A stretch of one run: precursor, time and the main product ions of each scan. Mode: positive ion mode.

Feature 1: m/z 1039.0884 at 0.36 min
peak,mz,Height
1,100.0739,16
2,101.0565,22
3,114.8937,5
4,118.0850,100
5,119.0889,19
6,174.8934,6
7,320.0991,6
8,508.4844,6
9,575.8318,4
10,720.8268,6
11,738.7336,6
12,802.4825,6
13,805.7293,8
14,844.4456,6
15,872.6940,7
16,922.0146,29
17,923.0062,10

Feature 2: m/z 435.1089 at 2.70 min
peak,mz,Height
1,82.0361,10
2,100.0783,9
3,112.0470,15
4,129.0990,10
5,136.0603,100
6,136.0880,10
7,137.0620,14
8,144.0676,11
9,152.0547,10
10,156.0781,9
11,161.0593,9
12,171.0706,12
13,172.0820,9
14,191.0010,10
15,216.0895,12
16,226.1533,12
17,240.1342,13
18,331.9865,9

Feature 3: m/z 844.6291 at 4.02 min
peak,mz,Height
1,120.0799,25
2,141.1007,22
3,150.1091,18
4,229.1569,20
5,398.3842,23
6,465.1922,19
7,477.1746,19
8,658.2861,20
9,693.8796,19
10,770.3258,19
11,798.0744,22
12,817.1398,25
13,838.8524,26
14,839.5491,27
15,839.8774,20
16,840.0734,31
17,843.1242,100
18,844.6390,49

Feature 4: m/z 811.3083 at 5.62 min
peak,mz,Height
1,184.0713,13
2,236.0273,9
3,271.8606,6
4,339.2296,6
5,356.2315,6
6,387.1211,7
7,398.9633,7
8,409.1597,12
9,412.6579,7
10,416.7505,8
11,420.9408,6
12,425.1348,100
13,425.2135,10
14,426.1380,36
15,426.1938,7
16,627.5369,7
17,679.0849,7
18,709.2001,7

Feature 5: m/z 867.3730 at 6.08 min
peak,mz,Height
1,119.0860,2
2,437.1943,7
3,453.1683,100
4,454.1707,38
5,455.1691,16
6,456.1666,2

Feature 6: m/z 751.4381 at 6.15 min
peak,mz,Height
1,119.0879,5
2,184.0744,8
3,217.9772,6
4,270.2475,4
5,327.1693,6
6,337.2361,6
7,338.1911,4
8,415.2064,11
9,416.2136,7
10,417.2192,5
11,437.1926,100
12,437.2592,7
13,438.1957,22
14,438.2616,6
15,439.1959,10
16,449.9448,5
17,453.1647,5
18,521.1452,5

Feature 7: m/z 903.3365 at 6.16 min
peak,mz,Height
1,140.9945,15
2,191.0672,16
3,313.2757,17
4,331.2557,15
5,354.1415,18
6,388.2057,14
7,415.2186,19
8,437.1979,14
9,439.2109,24
10,471.1741,26
11,483.2122,17
12,489.1338,100
13,489.9517,20
14,490.1406,38
15,491.1309,45
16,491.2285,18
17,507.1415,15
18,508.1668,18

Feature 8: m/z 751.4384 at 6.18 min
peak,mz,Height
1,110.0726,6
2,160.8830,6
3,203.0227,9
4,335.2182,6
5,346.8660,7
6,358.8331,6
7,359.2097,6
8,377.1777,6
9,393.1091,6
10,415.2083,7
11,434.7067,8
12,437.0182,7
13,437.1934,100
14,438.1974,42
15,439.2006,15
16,453.1721,6
17,479.3658,6
18,625.2194,6

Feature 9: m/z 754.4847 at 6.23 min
peak,mz,Height
1,129.0529,6
2,146.9740,7
3,171.1550,5
4,184.0751,10
5,311.2276,5
6,318.1993,5
7,324.8934,6
8,359.2282,5
9,366.1560,5
10,382.0379,5
11,384.4623,5
12,415.8990,5
13,437.1947,100
14,438.1977,34
15,449.0467,5
16,453.1579,6
17,604.1556,5
18,624.8610,5

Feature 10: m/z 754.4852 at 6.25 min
peak,mz,Height
1,177.0459,7
2,184.0713,23
3,202.7648,6
4,307.0057,7
5,316.1565,7
6,411.2943,6
7,415.2060,8
8,420.9287,7
9,437.1927,100
10,438.1488,7
11,438.1971,33
12,439.2047,12
13,461.9524,7
14,517.2494,8
15,542.1542,7
16,572.1385,7
17,586.5158,6
18,615.3913,7

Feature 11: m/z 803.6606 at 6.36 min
peak,mz,Height
1,66.9907,16
2,84.0815,15
3,107.0794,12
4,125.0289,14
5,140.0636,12
6,184.0724,100
7,204.0974,10
8,215.0900,11
9,262.9318,11
10,407.0322,16
11,454.7938,10
12,485.2502,13
13,581.8362,12
14,610.8604,10
15,687.5684,12
16,689.0651,10
17,775.9190,18
18,803.6518,13

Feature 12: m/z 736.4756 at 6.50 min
peak,mz,Height
1,124.9935,14
2,125.0624,12
3,136.0743,15
4,145.8269,15
5,184.0714,53
6,185.0711,14
7,303.1209,13
8,308.9177,15
9,322.2644,19
10,397.2069,13
11,437.1978,100
12,437.2483,15
13,438.2008,19
14,439.2000,14
15,496.3438,18
16,541.0630,12
17,602.5839,13
18,734.5682,20

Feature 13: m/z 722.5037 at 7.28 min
peak,mz,Height
1,89.0620,12
2,106.0677,13
3,177.1128,14
4,180.0981,11
5,184.0720,100
6,185.0815,12
7,204.0870,12
8,235.1304,11
9,247.2051,11
10,291.2301,16
11,458.9450,11
12,471.2484,11
13,542.5063,14
14,577.5204,15
15,578.5193,24
16,666.4955,17
17,667.2465,12
18,722.5096,19

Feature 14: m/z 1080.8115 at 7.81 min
peak,mz,Height
1,117.0927,16
2,204.0835,14
3,233.1748,14
4,349.1058,14
5,596.8689,17
6,602.3400,14
7,756.5405,20
8,757.5578,14
9,758.5867,15
10,780.5495,36
11,781.5372,15
12,781.6368,15
13,782.5683,100
14,783.5724,20
15,783.6245,16
16,784.5775,20
17,784.6214,17
18,785.6199,14

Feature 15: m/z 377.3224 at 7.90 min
peak,mz,Height
1,100.0823,11
2,106.8882,21
3,118.9151,27
4,122.1055,23
5,148.0823,32
6,149.1073,28
7,177.1491,35
8,182.0815,100
9,195.0415,24
10,217.0682,22
11,237.1342,23
12,280.0932,22
13,331.2229,21
14,343.2335,39
15,359.3426,42
16,373.8722,23
17,377.3202,32

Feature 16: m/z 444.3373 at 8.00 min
peak,mz,Height
1,80.9468,31
2,123.1201,28
3,153.0408,22
4,179.0004,29
5,184.0752,33
6,199.1128,26
7,230.0401,22
8,233.9276,26
9,248.1222,22
10,323.1254,20
11,333.0810,20
12,340.3213,27
13,343.2282,33
14,343.7550,23
15,349.9263,28
16,402.2374,24
17,441.3790,18
18,444.3344,100

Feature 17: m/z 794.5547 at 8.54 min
peak,mz,Height
1,184.0719,100
2,184.1005,14
3,185.0763,12
4,342.3088,12
5,495.4065,13
6,496.4013,11
7,535.4411,24
8,536.4410,24
9,605.5557,25
10,606.5550,24
11,607.5558,11
12,613.4807,18
13,614.4811,14
14,617.5060,11
15,733.5142,13
16,737.4753,32
17,738.4722,14
18,739.4800,14

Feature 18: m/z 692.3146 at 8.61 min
peak,mz,Height
1,86.0940,5
2,163.1274,5
3,166.1242,4
4,184.0386,5
5,184.0735,100
6,184.1032,5
7,185.0758,11
8,239.2373,5
9,312.2916,5
10,488.4924,5
11,549.5129,7
12,550.5076,7
13,552.5187,5
14,671.3436,5
15,689.5961,6
16,690.4916,5
17,690.5537,4
18,692.3144,61

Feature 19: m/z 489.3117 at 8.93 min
peak,mz,Height
1,53.0604,9
2,109.0966,9
3,124.0862,10
4,129.0688,10
5,174.9956,11
6,184.0681,10
7,201.0520,10
8,240.2239,11
9,242.1534,11
10,251.0465,12
11,280.0037,10
12,285.1899,13
13,307.1105,22
14,321.2101,9
15,327.2952,12
16,346.2554,9
17,426.3627,11
18,489.3125,100

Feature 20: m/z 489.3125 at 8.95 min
peak,mz,Height
1,95.0580,11
2,97.0256,14
3,101.0684,14
4,111.0466,9
5,150.1335,11
6,156.1404,9
7,164.1138,9
8,201.0502,10
9,251.0559,12
10,307.1105,9
11,313.2828,11
12,359.2248,11
13,381.1917,13
14,388.3977,10
15,417.2017,9
16,418.2174,9
17,474.4171,11
18,489.3100,100

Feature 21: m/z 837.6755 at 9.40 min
peak,mz,Height
1,86.0935,7
2,104.1064,6
3,184.0726,100
4,184.1112,6
5,186.0745,8
6,204.0919,6
7,223.0574,7
8,257.1461,6
9,284.0052,7
10,577.5221,10
11,578.5294,6
12,655.5046,7
13,770.5690,6
14,780.5838,11
15,782.5618,11
16,834.5983,16
17,835.5797,11
18,837.6843,12

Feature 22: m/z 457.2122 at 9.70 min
peak,mz,Height
1,95.0309,10
2,111.1137,8
3,146.0563,11
4,168.0766,14
5,192.0880,8
6,194.0796,9
7,196.0861,12
8,197.0959,9
9,208.8391,9
10,209.9782,8
11,213.0427,8
12,230.0858,10
13,231.0699,7
14,245.0907,10
15,245.1134,7
16,246.1022,100
17,247.1078,18
18,317.1792,7

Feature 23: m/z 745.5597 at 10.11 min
peak,mz,Height
1,95.0850,7
2,98.0306,6
3,124.9978,9
4,153.1270,6
5,161.8222,5
6,184.0721,100
7,187.1526,6
8,265.9185,6
9,296.9059,6
10,542.4930,7
11,577.5160,6
12,597.4819,6
13,600.5109,12
14,601.5091,7
15,603.5323,42
16,604.5375,16
17,605.5443,16
18,606.5529,17

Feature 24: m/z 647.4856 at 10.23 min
peak,mz,Height
1,111.0424,11
2,115.0865,12
3,147.1188,11
4,215.1223,11
5,262.1690,11
6,262.2477,12
7,264.2680,71
8,280.2832,13
9,282.2815,15
10,335.2730,13
11,336.2857,15
12,389.2327,13
13,392.1285,13
14,485.3734,11
15,645.2999,12
16,645.4718,19
17,645.5896,12
18,647.4830,100

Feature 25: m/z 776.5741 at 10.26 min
peak,mz,Height
1,101.0593,9
2,139.0750,9
3,146.9804,30
4,184.0721,100
5,186.0713,13
6,223.0605,10
7,226.1648,9
8,229.1461,9
9,387.2863,10
10,575.5070,9
11,591.6790,9
12,597.4805,38
13,719.4780,10
14,721.4825,13
15,756.5529,10
16,772.6323,10
17,773.6052,16
18,774.5694,9

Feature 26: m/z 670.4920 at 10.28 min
peak,mz,Height
1,115.0751,43
2,117.0905,58
3,156.0906,39
4,213.1063,42
5,227.1259,76
6,264.1904,43
7,291.7359,38
8,309.2564,45
9,339.2860,79
10,351.2537,98
11,437.3554,49
12,509.3781,100
13,589.4755,52
14,615.4960,57
15,630.6184,46
16,633.5072,82
17,667.6709,49
18,670.4882,45

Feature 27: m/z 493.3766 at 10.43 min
peak,mz,Height
1,77.0425,11
2,127.1114,12
3,155.0048,13
4,253.0395,16
5,309.1031,21
6,365.1682,18
7,388.3623,11
8,395.1848,14
9,405.3248,100
10,406.3271,32
11,407.3369,12
12,433.3180,92
13,434.3208,31
14,436.3286,12
15,451.3323,28
16,451.4102,12
17,452.3351,29
18,493.3808,18

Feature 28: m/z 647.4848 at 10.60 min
peak,mz,Height
1,154.0857,10
2,252.2679,19
3,264.2697,57
4,265.2679,11
5,280.2634,10
6,292.3003,10
7,313.2721,14
8,330.1246,10
9,334.1349,9
10,334.1931,10
11,335.2198,13
12,391.2456,17
13,507.3707,13
14,523.3444,10
15,642.8988,10
16,645.4720,52
17,645.5797,14
18,647.4843,100

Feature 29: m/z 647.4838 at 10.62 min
peak,mz,Height
1,101.0713,13
2,145.0933,14
3,155.0965,13
4,262.2512,17
5,264.2676,49
6,282.2769,20
7,289.1583,15
8,292.3000,20
9,310.1804,14
10,317.2112,15
11,333.2041,24
12,335.2234,17
13,336.2494,13
14,369.3152,15
15,390.4064,14
16,606.5726,13
17,645.4688,100
18,647.4827,97

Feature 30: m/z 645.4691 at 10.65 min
peak,mz,Height
1,95.0870,15
2,97.0999,14
3,119.0843,14
4,124.0882,16
5,133.1038,18
6,141.1313,21
7,227.1221,16
8,258.0743,15
9,291.2065,17
10,313.2679,29
11,314.2740,22
12,333.2023,14
13,512.3873,17
14,613.5878,14
15,642.4435,15
16,643.3614,14
17,643.5251,18
18,645.4703,100

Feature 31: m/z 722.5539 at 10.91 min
peak,mz,Height
1,184.0719,34
2,200.1162,11
3,316.2246,15
4,321.2748,12
5,423.3642,11
6,425.3113,11
7,425.3707,12
8,516.3246,12
9,542.4910,40
10,577.5211,11
11,605.5499,17
12,606.5560,12
13,627.5458,14
14,666.4772,23
15,667.4848,16
16,702.6851,11
17,712.2020,11
18,722.5527,100

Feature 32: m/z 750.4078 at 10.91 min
peak,mz,Height
1,87.0420,15
2,99.0769,14
3,121.1032,14
4,123.1140,14
5,124.0930,13
6,181.0709,13
7,184.0736,28
8,203.1761,13
9,209.0837,13
10,233.1721,12
11,361.2770,16
12,616.5605,16
13,709.3776,100
14,710.3837,64
15,711.3812,68
16,712.3856,32
17,713.3978,24
18,747.4935,13

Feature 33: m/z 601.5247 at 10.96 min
peak,mz,Height
1,85.0992,30
2,120.0929,27
3,137.1265,23
4,155.1036,52
5,203.1300,23
6,251.2339,21
7,269.2155,23
8,279.1921,23
9,285.2354,31
10,291.2063,27
11,317.2105,21
12,323.1720,23
13,437.2170,25
14,558.5134,32
15,599.4438,27
16,599.5298,22
17,599.6250,34
18,601.5250,100

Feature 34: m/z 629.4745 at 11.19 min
peak,mz,Height
1,89.0606,12
2,91.0486,12
3,109.1049,10
4,193.1972,10
5,215.1340,10
6,230.1371,10
7,264.2682,14
8,275.9141,10
9,287.2953,12
10,299.0646,10
11,313.2846,10
12,319.2146,14
13,331.9835,11
14,456.3855,11
15,478.8221,10
16,585.4077,10
17,613.4902,9
18,629.4729,100

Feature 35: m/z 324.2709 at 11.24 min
peak,mz,Height
1,99.0123,16
2,112.0196,12
3,113.0247,6
4,113.0606,7
5,126.0360,7
6,171.0957,6
7,178.0954,7
8,179.0437,7
9,189.0506,7
10,191.1171,6
11,213.1243,5
12,227.1258,8
13,238.1615,7
14,242.1414,6
15,251.0816,10
16,255.8985,5
17,324.2730,100

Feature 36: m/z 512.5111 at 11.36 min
peak,mz,Height
1,107.0838,15
2,107.8773,16
3,124.0819,14
4,142.0874,17
5,150.0656,15
6,151.0095,15
7,178.1139,16
8,224.2327,15
9,236.1227,14
10,236.2354,29
11,243.2129,14
12,252.2687,19
13,256.2635,46
14,264.2675,100
15,265.2729,29
16,283.2667,23
17,312.1901,14
18,396.3800,15

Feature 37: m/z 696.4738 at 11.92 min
peak,mz,Height
1,149.1313,13
2,184.0703,16
3,203.1242,19
4,239.2414,14
5,299.0534,13
6,355.0690,15
7,363.1770,16
8,419.2373,20
9,455.1941,28
10,511.2606,43
11,512.2638,18
12,567.3243,43
13,568.3313,36
14,623.3845,100
15,623.5339,14
16,624.3900,20
17,694.4766,14
18,694.6234,33

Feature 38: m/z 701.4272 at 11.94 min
peak,mz,Height
1,91.0522,9
2,101.9603,10
3,123.1157,9
4,166.1033,11
5,184.0729,86
6,185.0738,17
7,186.1232,10
8,203.1725,9
9,320.9673,9
10,339.2857,20
11,368.3423,10
12,369.3487,11
13,512.2628,14
14,568.3170,12
15,624.3903,11
16,631.4727,12
17,645.3650,100
18,646.3741,67

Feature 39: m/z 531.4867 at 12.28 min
peak,mz,Height
1,90.9747,12
2,133.0881,13
3,138.0900,13
4,144.0799,13
5,149.0266,13
6,161.0598,13
7,206.1078,15
8,215.9922,13
9,281.2848,13
10,295.1668,27
11,299.3029,25
12,303.1594,13
13,327.2309,15
14,359.3383,14
15,361.2060,14
16,519.4774,15
17,522.5866,17
18,531.4843,100

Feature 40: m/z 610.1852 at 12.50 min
peak,mz,Height
1,149.0437,20
2,167.0551,8
3,221.0832,18
4,239.0943,23
5,241.0914,11
6,267.0005,12
7,281.0523,19
8,282.0543,7
9,283.2635,7
10,285.0100,38
11,286.0053,9
12,299.0613,16
13,301.0680,9
14,355.0722,100
15,356.0710,29
16,357.0660,15
17,400.9902,8
18,418.9938,17

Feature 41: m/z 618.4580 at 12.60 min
peak,mz,Height
1,80.9451,14
2,90.9726,13
3,117.0905,17
4,184.2137,13
5,191.1633,16
6,234.8958,12
7,235.2494,17
8,271.1665,20
9,347.2769,13
10,356.2619,13
11,558.7479,16
12,559.3871,14
13,560.4957,100
14,561.5000,35
15,562.5201,19
16,615.5683,14
17,616.5804,28
18,616.6942,13

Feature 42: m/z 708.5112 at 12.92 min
peak,mz,Height
1,184.0746,8
2,325.2666,4
3,388.4528,4
4,440.2200,5
5,495.2072,5
6,495.2652,58
7,495.3365,4
8,496.2692,21
9,551.3276,100
10,552.3296,25
11,553.3298,9
12,607.3893,100
13,608.3940,54
14,609.4016,15
15,663.4533,67
16,664.4568,34
17,665.4617,7
18,666.4622,5

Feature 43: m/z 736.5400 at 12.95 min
peak,mz,Height
1,69.9299,15
2,120.9638,30
3,132.0990,13
4,157.1180,15
5,164.0086,29
6,165.1646,18
7,184.0720,100
8,189.0747,19
9,210.1135,13
10,314.2756,12
11,489.5115,12
12,495.2681,14
13,551.3298,21
14,594.4669,13
15,597.4742,19
16,607.3878,17
17,617.5067,18
18,695.4734,14

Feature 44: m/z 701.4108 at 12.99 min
peak,mz,Height
1,86.0965,16
2,125.0027,7
3,166.0092,8
4,168.0182,7
5,184.0732,100
6,185.0764,8
7,186.1646,6
8,301.0762,6
9,319.2615,6
10,337.2713,8
11,339.2895,6
12,411.3159,7
13,507.2186,7
14,531.3428,6
15,561.5487,7
16,660.6157,7
17,698.4289,6
18,701.4066,18

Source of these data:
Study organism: Homo sapiens
MS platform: maXis
Preparation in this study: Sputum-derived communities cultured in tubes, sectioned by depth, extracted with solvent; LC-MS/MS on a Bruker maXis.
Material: sputum culture section
Data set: 3D WinCF Tubes
Tags: cystic fibrosis
